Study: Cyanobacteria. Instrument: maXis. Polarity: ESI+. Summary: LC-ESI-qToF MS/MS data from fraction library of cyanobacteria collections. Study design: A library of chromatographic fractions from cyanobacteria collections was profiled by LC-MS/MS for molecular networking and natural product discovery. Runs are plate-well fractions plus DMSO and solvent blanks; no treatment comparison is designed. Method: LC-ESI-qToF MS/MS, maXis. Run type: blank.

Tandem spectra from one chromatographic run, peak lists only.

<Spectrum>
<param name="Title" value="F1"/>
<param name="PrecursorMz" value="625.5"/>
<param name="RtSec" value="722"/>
<mz_array>60.7 107.1 122.1 152.0 201.0 227.0 230.9 243.0 284.8 311.3 313.3 340.4 344.3 351.0 354.8 415.3 420.9 422.9 430.9 431.9 444.3 483.3 485.3 520.6 522.6 523.6 526.5 581.5 582.5 583.5 584.5 586.5 605.6 622.7 623.2 625.5</mz_array>
<intensity_array>8.4 8.8 11.6 11.6 8.8 21.8 12.5 9.1 10.0 15.6 9.5 19.5 8.8 8.2 12.0 9.1 8.8 10.7 9.5 8.6 11.3 8.6 10.9 14.7 8.4 8.4 10.9 34.2 16.1 12.2 8.2 9.5 8.8 10.9 10.0 100.0</intensity_array>
</Spectrum>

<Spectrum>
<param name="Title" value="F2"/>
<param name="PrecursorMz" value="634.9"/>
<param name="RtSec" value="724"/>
<mz_array>91.0 96.6 159.0 159.4 226.8 227.0 228.0 230.9 282.3 294.9 311.3 362.9 364.9 374.3 430.9 431.9 432.9 433.4 433.9 498.9 566.9 595.5 618.6 631.4 631.5 631.6 631.6 632.6 633.1 633.3 634.7</mz_array>
<intensity_array>6.9 7.6 44.8 6.6 9.3 100.0 8.1 7.9 6.1 16.4 8.4 66.4 5.2 7.1 55.1 9.0 6.6 6.2 6.2 25.2 5.6 4.7 6.4 5.1 6.6 5.9 5.9 6.6 8.3 6.2 8.3</intensity_array>
</Spectrum>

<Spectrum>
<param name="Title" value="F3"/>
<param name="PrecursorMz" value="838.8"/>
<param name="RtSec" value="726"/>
<mz_array>100.1 159.0 227.0 227.1 227.8 228.0 294.9 362.9 395.2 412.8 430.9 431.9 467.5 498.9 566.9 567.0 567.9 568.9 585.5 634.6 634.9 636.9 642.1 702.5 702.9 703.5 703.9 705.5 770.5 770.9 771.9 796.8 836.6 838.6 838.7 838.8</mz_array>
<intensity_array>6.2 24.4 100.0 6.8 6.8 8.3 17.7 25.9 6.2 6.2 64.6 9.0 6.5 19.2 61.8 6.6 18.0 6.5 6.5 6.2 31.7 6.5 6.3 13.0 46.6 7.2 10.1 7.0 8.9 22.5 6.3 7.2 7.3 11.8 21.4 8.5</intensity_array>
</Spectrum>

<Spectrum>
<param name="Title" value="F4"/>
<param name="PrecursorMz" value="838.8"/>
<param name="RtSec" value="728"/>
<mz_array>77.5 159.0 177.1 179.1 226.9 228.0 237.5 277.2 294.9 348.1 362.9 430.9 431.9 448.1 480.2 496.9 498.9 499.9 566.9 568.9 583.9 613.8 634.9 635.9 635.9 702.5 702.9 703.9 735.6 749.8 770.9 771.9 772.9 836.9 838.6 838.7</mz_array>
<intensity_array>7.1 20.1 5.7 5.6 100.0 7.6 5.2 5.4 14.4 7.7 32.8 65.9 8.6 7.1 5.3 5.2 17.7 12.3 65.0 6.7 5.2 6.2 35.1 5.7 6.1 6.8 75.0 8.0 5.7 5.3 25.3 6.2 5.7 6.3 6.2 20.3</intensity_array>
</Spectrum>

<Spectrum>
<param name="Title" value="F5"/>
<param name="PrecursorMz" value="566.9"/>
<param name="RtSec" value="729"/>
<mz_array>91.0 124.9 159.0 227.0 256.3 282.3 293.0 294.9 295.0 295.9 300.3 362.9 430.9 431.9 432.9 482.5 498.9 499.9 501.0 508.6 510.6 520.6 520.6 521.6 522.6 523.0 524.6 531.5 532.4 532.9 533.3 533.8 564.6 566.6 566.6 566.9</mz_array>
<intensity_array>5.1 4.5 22.1 100.0 3.9 3.6 4.6 19.5 4.6 6.4 10.6 71.4 61.1 6.8 4.5 3.6 7.5 4.0 4.3 3.8 5.5 3.9 3.9 3.9 3.7 5.4 5.7 3.6 3.9 5.3 5.9 5.2 8.2 4.9 7.6 3.9</intensity_array>
</Spectrum>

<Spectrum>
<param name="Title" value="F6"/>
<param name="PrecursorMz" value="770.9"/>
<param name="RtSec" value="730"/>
<mz_array>110.9 159.0 160.0 227.0 231.0 275.2 294.9 362.9 363.8 363.9 365.1 395.2 422.6 430.9 431.9 455.4 476.4 498.9 499.9 566.9 590.8 597.0 601.5 634.9 635.9 636.9 682.7 701.5 702.5 702.9 703.5 704.5 707.5 745.5 766.8 770.5</mz_array>
<intensity_array>7.0 37.0 6.8 100.0 6.0 6.7 12.1 33.5 6.2 11.4 7.2 9.4 6.5 48.9 7.5 7.7 5.7 73.8 8.5 35.0 6.0 8.5 7.5 13.8 9.0 5.9 6.0 5.9 19.9 20.2 12.2 7.5 6.2 6.4 7.7 11.1</intensity_array>
</Spectrum>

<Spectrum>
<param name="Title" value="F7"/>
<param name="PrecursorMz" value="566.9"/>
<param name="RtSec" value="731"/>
<mz_array>65.4 101.4 116.1 139.1 159.0 160.0 161.2 169.4 206.9 227.0 228.0 266.0 282.3 294.9 295.9 300.3 337.0 362.0 362.7 362.9 363.9 364.9 430.9 431.9 432.9 441.3 493.6 498.9 522.6 534.3 548.3 562.4 564.3 564.6 566.6 566.9</mz_array>
<intensity_array>4.8 3.5 3.3 3.9 26.2 3.4 3.6 3.5 4.2 69.7 3.9 3.3 5.5 15.0 3.8 3.7 4.3 3.6 3.5 100.0 13.4 5.3 86.7 8.4 4.8 3.8 3.3 13.7 3.4 3.3 3.8 3.8 3.7 12.3 15.1 5.8</intensity_array>
</Spectrum>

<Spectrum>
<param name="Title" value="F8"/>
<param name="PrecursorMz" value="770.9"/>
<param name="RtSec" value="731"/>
<mz_array>97.6 147.1 159.0 160.0 188.0 191.1 227.0 228.0 235.1 293.2 294.9 302.9 348.1 350.5 362.9 364.1 396.2 430.9 431.9 453.5 467.2 472.3 498.9 500.9 511.4 534.2 566.9 567.9 590.8 608.3 634.9 702.5 703.5 703.9 739.7 770.5</mz_array>
<intensity_array>6.1 5.8 25.9 5.7 6.1 6.2 100.0 7.0 5.1 5.0 14.3 5.3 11.5 7.8 22.5 8.0 8.2 38.1 6.2 5.9 6.3 5.9 37.8 6.3 5.0 6.9 34.5 5.1 6.8 6.1 8.8 6.1 5.8 7.3 5.0 5.1</intensity_array>
</Spectrum>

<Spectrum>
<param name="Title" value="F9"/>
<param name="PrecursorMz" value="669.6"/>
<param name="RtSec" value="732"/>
<mz_array>149.0 159.0 161.0 227.0 228.0 234.2 243.9 245.8 311.3 341.4 362.9 363.9 365.9 373.3 374.3 388.9 400.9 430.9 433.9 447.9 467.8 472.9 498.9 512.8 566.9 567.9 577.5 588.5 665.9 666.4 666.7 667.4 667.5 667.5 669.5 669.6</mz_array>
<intensity_array>4.7 7.2 5.1 61.9 4.9 4.6 5.0 4.9 6.0 4.9 50.6 6.9 5.1 15.6 5.0 5.8 4.8 24.4 4.7 7.9 4.6 4.6 8.6 5.0 6.2 4.6 4.7 7.2 5.2 5.3 6.0 5.8 6.0 5.0 4.7 100.0</intensity_array>
</Spectrum>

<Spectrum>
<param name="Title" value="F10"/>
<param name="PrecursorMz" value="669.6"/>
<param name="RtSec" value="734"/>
<mz_array>89.1 122.1 136.1 137.1 159.0 161.1 227.0 244.9 294.9 362.9 363.9 373.3 374.3 377.2 430.9 431.9 434.4 447.9 448.9 493.3 498.9 499.3 530.8 566.9 569.4 572.6 593.7 634.9 635.9 653.5 666.4 667.6 667.7 669.3 669.5 669.6</mz_array>
<intensity_array>4.4 4.9 5.9 5.8 9.0 4.7 59.8 4.9 4.5 27.1 8.0 13.8 11.7 4.3 30.5 4.8 4.2 5.3 4.4 4.9 13.1 4.2 7.1 6.8 10.8 4.4 6.2 7.1 5.8 4.5 4.7 4.3 4.3 8.1 10.5 100.0</intensity_array>
</Spectrum>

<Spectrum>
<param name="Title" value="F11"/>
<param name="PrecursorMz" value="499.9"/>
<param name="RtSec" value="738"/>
<mz_array>70.2 91.0 150.7 159.0 159.0 160.0 171.0 177.0 209.1 226.9 228.0 281.0 294.9 295.9 299.0 362.9 363.9 388.9 430.9 433.2 455.2 457.1 495.6 496.6 496.8 497.3 497.6</mz_array>
<intensity_array>4.2 4.3 5.1 29.8 7.0 5.4 4.6 4.6 4.4 100.0 14.1 5.6 5.7 5.5 4.9 22.9 6.7 4.2 9.9 4.6 4.3 5.1 4.9 5.1 4.6 4.2 10.1</intensity_array>
</Spectrum>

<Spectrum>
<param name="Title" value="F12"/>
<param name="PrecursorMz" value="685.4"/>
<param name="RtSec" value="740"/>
<mz_array>685.4</mz_array>
<intensity_array>100.0</intensity_array>
</Spectrum>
